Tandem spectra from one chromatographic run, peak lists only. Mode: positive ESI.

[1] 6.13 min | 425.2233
mz | 119.087 | 344.259 | 345.260 | 366.241 | 367.242 | 425.224
Int. | 4 | 15 | 7 | 68 | 17 | 100

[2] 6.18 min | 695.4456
mz | 175.111 | 179.067 | 191.068 | 192.071 | 193.080 | 213.048 | 215.140 | 216.108 | 217.084 | 219.101 | 231.098 | 253.155 | 257.112 | 271.134 | 288.152 | 337.118 | 337.233 | 339.194 | 341.208 | 342.213 | 359.218 | 360.221 | 361.224 | 363.185 | 381.204 | 382.231 | 383.218 | 384.220 | 398.227 | 399.231 | 695.439
Int. | 3 | 4 | 74 | 4 | 3 | 3 | 6 | 2 | 5 | 3 | 13 | 4 | 8 | 4 | 3 | 3 | 7 | 4 | 14 | 3 | 100 | 17 | 5 | 5 | 11 | 12 | 14 | 4 | 3 | 4 | 4

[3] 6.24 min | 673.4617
mz | 135.076 | 175.114 | 190.100 | 191.068 | 191.100 | 192.071 | 215.144 | 231.103 | 232.143 | 233.143 | 235.130 | 236.136 | 245.114 | 249.151 | 257.111 | 258.114 | 264.125 | 271.130 | 337.104 | 337.234 | 338.241 | 339.240 | 341.208 | 343.221 | 357.169 | 359.219 | 360.221 | 361.234 | 362.239 | 366.244 | 396.252 | 503.307
Int. | 9 | 4 | 4 | 56 | 7 | 13 | 6 | 7 | 14 | 5 | 42 | 11 | 4 | 7 | 16 | 5 | 5 | 7 | 9 | 62 | 12 | 7 | 13 | 5 | 8 | 100 | 21 | 45 | 12 | 4 | 4 | 5

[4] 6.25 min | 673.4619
mz | 183.122 | 190.095 | 191.068 | 192.073 | 207.102 | 225.166 | 231.097 | 232.100 | 232.143 | 235.131 | 236.133 | 245.110 | 257.112 | 258.116 | 264.135 | 273.145 | 307.091 | 315.194 | 319.226 | 337.235 | 338.234 | 340.195 | 341.210 | 343.221 | 357.168 | 357.202 | 359.219 | 360.144 | 360.219 | 361.235 | 362.244 | 363.242 | 365.979 | 375.176 | 491.026
Int. | 6 | 11 | 32 | 11 | 6 | 5 | 10 | 9 | 16 | 44 | 12 | 10 | 15 | 8 | 7 | 12 | 7 | 16 | 5 | 43 | 10 | 9 | 14 | 8 | 7 | 7 | 100 | 6 | 36 | 75 | 6 | 8 | 8 | 6 | 6

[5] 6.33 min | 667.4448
mz | 119.087 | 191.065 | 211.068 | 217.075 | 228.150 | 229.074 | 232.149 | 247.086 | 265.093 | 275.123 | 305.086 | 311.211 | 332.175 | 333.177 | 334.171 | 335.187 | 350.144 | 353.198 | 354.208 | 357.201 | 359.221 | 360.219 | 361.229 | 371.210 | 372.216 | 507.304
Int. | 7 | 15 | 7 | 8 | 14 | 25 | 5 | 12 | 6 | 6 | 7 | 8 | 100 | 21 | 26 | 9 | 8 | 15 | 9 | 9 | 31 | 6 | 10 | 6 | 8 | 5

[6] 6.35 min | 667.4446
mz | 131.082 | 151.036 | 175.148 | 211.062 | 228.150 | 229.074 | 229.153 | 247.081 | 297.077 | 310.192 | 311.195 | 332.175 | 333.176 | 334.172 | 353.199 | 354.223 | 357.206 | 358.210 | 359.218 | 360.227 | 361.230 | 367.227 | 371.214
Int. | 5 | 9 | 14 | 7 | 18 | 7 | 7 | 5 | 5 | 38 | 6 | 100 | 19 | 17 | 9 | 7 | 8 | 5 | 19 | 4 | 7 | 4 | 8

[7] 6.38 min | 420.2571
mz | 99.028 | 105.073 | 110.071 | 113.041 | 115.057 | 131.085 | 140.051 | 145.099 | 153.059 | 166.067 | 171.121 | 213.165 | 218.108 | 301.215 | 328.211 | 361.243 | 420.257
Int. | 5 | 7 | 4 | 5 | 4 | 10 | 5 | 8 | 11 | 7 | 4 | 4 | 6 | 7 | 4 | 6 | 100

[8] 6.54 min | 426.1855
mz | 105.069 | 107.086 | 109.100 | 111.079 | 121.101 | 131.081 | 143.090 | 145.101 | 147.117 | 157.114 | 158.107 | 159.115 | 161.132 | 171.122 | 173.131 | 178.067 | 185.135 | 187.149 | 197.133 | 199.147 | 209.130 | 225.166 | 237.166 | 243.214 | 267.210 | 269.224 | 285.219 | 307.196 | 309.219 | 365.208 | 367.223 | 368.228 | 368.293 | 369.239 | 370.245 | 426.185
Int. | 3 | 5 | 3 | 4 | 2 | 3 | 3 | 3 | 5 | 4 | 4 | 3 | 5 | 5 | 6 | 3 | 4 | 5 | 4 | 3 | 3 | 3 | 3 | 3 | 4 | 3 | 6 | 5 | 9 | 3 | 62 | 12 | 6 | 100 | 10 | 5

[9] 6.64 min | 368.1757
mz | 324.323 | 366.131 | 366.241 | 368.176
Int. | 8 | 9 | 38 | 100

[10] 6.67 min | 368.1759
mz | 149.120 | 325.327 | 366.241 | 368.176
Int. | 1 | 1 | 4 | 100

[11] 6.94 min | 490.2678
mz | 123.080 | 137.093 | 157.047 | 157.077 | 179.104 | 221.189 | 222.192 | 233.150 | 254.076 | 255.078 | 315.233 | 333.240 | 341.119 | 341.209 | 342.210 | 359.219 | 393.188 | 453.284 | 454.284 | 472.252 | 475.266 | 476.266
Int. | 4 | 2 | 24 | 2 | 2 | 26 | 8 | 3 | 10 | 2 | 3 | 4 | 6 | 100 | 12 | 6 | 25 | 11 | 3 | 2 | 76 | 9

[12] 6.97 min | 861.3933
mz | 221.189 | 245.113 | 315.223 | 341.208 | 342.210 | 387.245 | 393.132 | 393.182 | 475.267 | 476.268 | 493.277 | 494.280 | 495.284
Int. | 5 | 4 | 4 | 17 | 5 | 5 | 6 | 6 | 23 | 14 | 100 | 34 | 7

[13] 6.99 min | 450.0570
mz | 95.085 | 111.081 | 123.080 | 123.117 | 137.097 | 137.134 | 139.076 | 165.125 | 179.109 | 179.142 | 207.174 | 221.190 | 222.196 | 227.094 | 259.203 | 277.216 | 319.226 | 414.082 | 416.079 | 435.270 | 450.052
Int. | 3 | 4 | 12 | 2 | 3 | 2 | 3 | 2 | 3 | 5 | 5 | 100 | 3 | 2 | 2 | 7 | 8 | 3 | 2 | 5 | 3

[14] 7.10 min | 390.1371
mz | 149.023 | 191.103 | 262.193 | 390.137
Int. | 2 | 2 | 2 | 100

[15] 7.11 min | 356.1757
mz | 354.211 | 356.175
Int. | 3 | 100

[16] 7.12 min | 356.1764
mz | 356.176 | 356.270
Int. | 100 | 2

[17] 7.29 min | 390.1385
mz | 93.072 | 119.085 | 145.100 | 152.054 | 354.161 | 390.137
Int. | 1 | 1 | 1 | 1 | 1 | 100

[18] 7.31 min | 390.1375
mz | 149.027 | 161.132 | 178.068 | 190.103 | 356.180 | 357.170 | 390.136
Int. | 1 | 1 | 1 | 1 | 1 | 1 | 100

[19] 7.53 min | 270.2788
mz | 95.086 | 103.075 | 107.086 | 119.083 | 137.135 | 145.122 | 171.115 | 177.161 | 186.111 | 211.206 | 213.164 | 229.216 | 230.220 | 231.221 | 247.227 | 248.231 | 270.279
Int. | 4 | 4 | 3 | 3 | 3 | 4 | 3 | 3 | 7 | 15 | 4 | 100 | 25 | 4 | 39 | 7 | 67

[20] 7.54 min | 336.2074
mz | 119.084 | 145.100 | 159.118 | 187.110 | 319.298 | 336.207
Int. | 1 | 1 | 2 | 2 | 2 | 100

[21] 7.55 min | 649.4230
mz | 336.207 | 337.104 | 337.210 | 338.204 | 339.207
Int. | 100 | 3 | 17 | 19 | 3

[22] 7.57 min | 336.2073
mz | 142.995 | 145.098 | 159.115 | 187.112 | 334.157 | 334.191 | 336.206
Int. | 1 | 2 | 1 | 2 | 1 | 1 | 100

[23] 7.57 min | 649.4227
mz | 336.207 | 337.104 | 337.209 | 338.205 | 339.208
Int. | 100 | 6 | 19 | 26 | 5

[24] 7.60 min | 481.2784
mz | 111.117 | 135.113 | 139.073 | 151.118 | 157.129 | 159.068 | 161.126 | 165.116 | 189.172 | 207.173 | 208.178 | 221.189 | 283.122 | 305.213 | 481.278
Int. | 6 | 4 | 3 | 4 | 5 | 8 | 6 | 7 | 4 | 100 | 10 | 6 | 10 | 19 | 7

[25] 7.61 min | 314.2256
mz | 100.075 | 109.103 | 149.060 | 196.203 | 232.182 | 312.230 | 314.226
Int. | 1 | 1 | 1 | 1 | 1 | 4 | 100

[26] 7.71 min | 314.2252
mz | 95.087 | 100.074 | 105.029 | 109.101 | 149.056 | 232.185 | 312.229 | 314.225
Int. | 1 | 3 | 1 | 1 | 2 | 1 | 9 | 100

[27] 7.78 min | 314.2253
mz | 95.087 | 100.078 | 121.102 | 133.103 | 149.058 | 232.180 | 268.259 | 311.187 | 312.230 | 314.225
Int. | 1 | 1 | 1 | 1 | 2 | 1 | 1 | 1 | 23 | 100

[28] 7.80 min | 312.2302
mz | 100.076 | 135.047 | 149.061 | 161.094 | 228.152 | 230.155 | 312.231
Int. | 2 | 4 | 2 | 7 | 5 | 4 | 100

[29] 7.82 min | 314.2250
mz | 100.075 | 107.086 | 149.062 | 312.173 | 312.230 | 314.225
Int. | 3 | 1 | 2 | 2 | 18 | 100

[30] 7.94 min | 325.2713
mz | 105.070 | 135.116 | 145.100 | 147.115 | 171.119 | 175.153 | 183.114 | 197.134 | 225.166 | 229.195 | 267.208 | 325.272
Int. | 4 | 4 | 6 | 11 | 4 | 4 | 7 | 7 | 4 | 10 | 7 | 100

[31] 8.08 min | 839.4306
mz | 111.025 | 136.048 | 149.041 | 150.066 | 161.093 | 167.054 | 174.091 | 191.104 | 202.120 | 219.098 | 234.094 | 244.130 | 258.149 | 286.143 | 287.162 | 288.167 | 290.117 | 316.184 | 318.114 | 319.114 | 350.083 | 380.218 | 384.210 | 398.228 | 399.232 | 400.191 | 400.237 | 430.205 | 432.220 | 446.186 | 463.184 | 464.188 | 465.192 | 818.454 | 819.448 | 839.429
Int. | 4 | 4 | 4 | 4 | 5 | 4 | 4 | 9 | 17 | 20 | 11 | 6 | 4 | 5 | 21 | 6 | 12 | 5 | 12 | 4 | 10 | 5 | 4 | 34 | 14 | 5 | 5 | 6 | 6 | 6 | 7 | 13 | 6 | 6 | 9 | 100

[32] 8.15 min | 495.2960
mz | 99.044 | 105.067 | 109.065 | 109.100 | 123.081 | 124.083 | 125.132 | 137.131 | 147.114 | 151.108 | 159.064 | 161.098 | 179.141 | 185.083 | 207.175 | 208.180 | 219.172 | 221.190 | 222.192 | 283.120 | 301.220 | 319.225 | 320.230 | 495.295
Int. | 5 | 3 | 8 | 3 | 11 | 2 | 2 | 3 | 2 | 2 | 4 | 2 | 5 | 2 | 5 | 3 | 2 | 100 | 19 | 2 | 2 | 9 | 3 | 18

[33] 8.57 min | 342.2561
mz | 100.075 | 105.034 | 340.261 | 342.255
Int. | 3 | 1 | 3 | 100

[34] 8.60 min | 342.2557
mz | 95.086 | 100.074 | 163.073 | 340.257 | 342.254
Int. | 4 | 9 | 4 | 5 | 100

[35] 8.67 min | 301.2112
mz | 103.073 | 109.102 | 136.118 | 137.133 | 140.113 | 166.168 | 201.183 | 239.237 | 240.239 | 257.245 | 258.251 | 259.256 | 259.300 | 275.260 | 276.262 | 277.264 | 301.211
Int. | 3 | 4 | 3 | 3 | 3 | 3 | 3 | 6 | 24 | 14 | 90 | 16 | 3 | 7 | 20 | 6 | 100

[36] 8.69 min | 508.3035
mz | 92.060 | 95.050 | 113.060 | 129.068 | 135.040 | 161.046 | 174.050 | 174.091 | 175.094 | 186.090 | 187.094 | 188.033 | 196.073 | 212.139 | 217.069 | 218.077 | 240.137 | 251.091 | 252.096 | 268.134 | 269.134 | 270.136 | 286.142 | 287.143 | 308.126 | 465.327 | 508.303
Int. | 1 | 1 | 2 | 1 | 1 | 1 | 1 | 13 | 1 | 5 | 1 | 1 | 2 | 1 | 1 | 1 | 4 | 1 | 1 | 5 | 1 | 1 | 2 | 1 | 1 | 1 | 100

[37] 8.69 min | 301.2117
mz | 96.087 | 109.103 | 182.161 | 229.229 | 239.235 | 240.239 | 241.242 | 257.246 | 258.251 | 259.250 | 275.257 | 276.259 | 277.266 | 301.211
Int. | 6 | 4 | 4 | 7 | 15 | 12 | 8 | 21 | 100 | 28 | 5 | 11 | 4 | 79

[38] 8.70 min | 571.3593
mz | 152.077 | 301.217 | 313.205 | 317.182 | 317.256 | 369.323 | 429.261 | 430.259 | 551.522 | 568.378 | 569.533 | 571.360
Int. | 4 | 4 | 3 | 2 | 3 | 2 | 4 | 3 | 3 | 2 | 18 | 100

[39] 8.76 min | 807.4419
mz | 131.083 | 136.048 | 148.076 | 163.075 | 174.089 | 202.120 | 219.100 | 220.078 | 234.091 | 244.130 | 268.169 | 276.097 | 287.164 | 290.119 | 300.136 | 318.116 | 352.228 | 366.241 | 367.245 | 368.203 | 380.221 | 384.213 | 385.219 | 398.227 | 399.232 | 400.194 | 400.228 | 431.191 | 433.200 | 446.173 | 464.191 | 639.324 | 787.460 | 789.435 | 805.425 | 807.439
Int. | 3 | 3 | 4 | 3 | 3 | 7 | 4 | 4 | 6 | 5 | 3 | 3 | 9 | 7 | 4 | 9 | 4 | 14 | 4 | 12 | 4 | 7 | 3 | 26 | 6 | 5 | 3 | 3 | 4 | 4 | 15 | 3 | 4 | 8 | 4 | 100

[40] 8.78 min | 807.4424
mz | 148.073 | 149.056 | 174.088 | 188.104 | 191.103 | 202.120 | 219.099 | 220.078 | 220.105 | 234.093 | 234.120 | 244.131 | 287.161 | 290.118 | 316.189 | 318.113 | 336.228 | 366.240 | 367.244 | 368.203 | 369.204 | 380.220 | 384.205 | 398.230 | 399.232 | 431.190 | 432.204 | 446.180 | 464.189 | 465.191 | 609.318 | 786.465 | 787.459 | 789.435 | 790.431 | 807.443
Int. | 2 | 2 | 3 | 2 | 2 | 7 | 3 | 2 | 2 | 3 | 1 | 3 | 5 | 2 | 2 | 6 | 1 | 10 | 4 | 7 | 2 | 2 | 2 | 19 | 4 | 2 | 5 | 2 | 8 | 3 | 2 | 2 | 2 | 4 | 2 | 100

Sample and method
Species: Cyanobacteria
Instrument: maXis
Project: Cyanobacteria Plate 32 33 34
MassIVE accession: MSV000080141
